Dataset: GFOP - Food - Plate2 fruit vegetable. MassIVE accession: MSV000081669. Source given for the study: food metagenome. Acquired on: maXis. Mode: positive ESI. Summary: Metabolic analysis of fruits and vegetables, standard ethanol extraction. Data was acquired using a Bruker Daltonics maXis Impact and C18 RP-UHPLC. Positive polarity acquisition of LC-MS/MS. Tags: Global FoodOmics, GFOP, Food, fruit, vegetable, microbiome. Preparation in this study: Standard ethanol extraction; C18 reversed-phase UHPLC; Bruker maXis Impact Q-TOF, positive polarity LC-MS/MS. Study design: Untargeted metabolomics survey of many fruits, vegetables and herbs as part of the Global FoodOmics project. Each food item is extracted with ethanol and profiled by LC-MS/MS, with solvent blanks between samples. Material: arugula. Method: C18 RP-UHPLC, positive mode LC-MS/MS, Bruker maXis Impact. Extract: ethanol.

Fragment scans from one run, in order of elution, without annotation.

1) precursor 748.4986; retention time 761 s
strong (>30%): 148.9973 621.4841 745.4767
medium (5-30%): 167.0082 467.2513 599.5027 600.5080 601.5109 603.5334 622.4885 623.4989 624.5017 625.5132 746.4810 748.4935
weak (<5%): 95.0873 150.0020 170.9783 301.2122 465.2373 466.2377 468.2594 469.2714 485.2625 489.2364 575.5091 597.4803 602.5240 604.5366 619.4678 626.5201 639.4976

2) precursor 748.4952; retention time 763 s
strong (>30%): 148.9973 621.4842 745.4742
medium (5-30%): 167.0091 263.2376 467.2510 599.5053 601.5174 603.5341 604.5404 619.4618 622.4927 623.4935 624.5021 625.5143 626.5217 746.4745 748.4960
weak (<5%): 109.1012 133.0999 150.0013 301.2065 325.2122 443.2541 465.2390 468.2572 470.2696 485.2654 489.2318 575.5070 597.4807 600.5071 602.5256 627.5341 639.5225 745.1579

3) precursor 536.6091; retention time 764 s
strong (>30%): 536.6122
weak (<5%): 282.2812 534.6002

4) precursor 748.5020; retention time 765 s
strong (>30%): 148.9976 621.4868 745.4741
medium (5-30%): 167.0096 170.9796 467.2542 599.5016 600.5066 601.5146 603.5365 604.5349 618.4517 619.4688 622.4883 623.4970 625.5163 626.5199 746.4774 748.4980
weak (<5%): 95.0852 135.1144 150.0027 263.2387 301.2110 443.2511 465.2395 468.2560 469.2740 485.2680 489.2310 489.2919 602.5286 624.4994 639.4877 744.4770 745.1694

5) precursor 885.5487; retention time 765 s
strong (>30%): 885.5519
weak (<5%): 575.2723

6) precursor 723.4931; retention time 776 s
strong (>30%): 148.9977 595.4704 597.4841 721.4792 723.4915
medium (5-30%): 167.0080 467.2592 573.4865 574.4927 575.5024 576.5097 577.5168 596.4722 598.4874 599.4996
weak (<5%): 109.1009 135.1163 137.1311 150.0002 239.2355 263.2340 335.2547 443.2603 461.2590 465.2396 578.5220 600.5036 601.5187 615.5001

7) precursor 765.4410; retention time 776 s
strong (>30%): 765.4449
medium (5-30%): 195.0052 323.1950 465.2469 487.2166
weak (<5%): 170.9790 325.2145 489.2369 763.4764
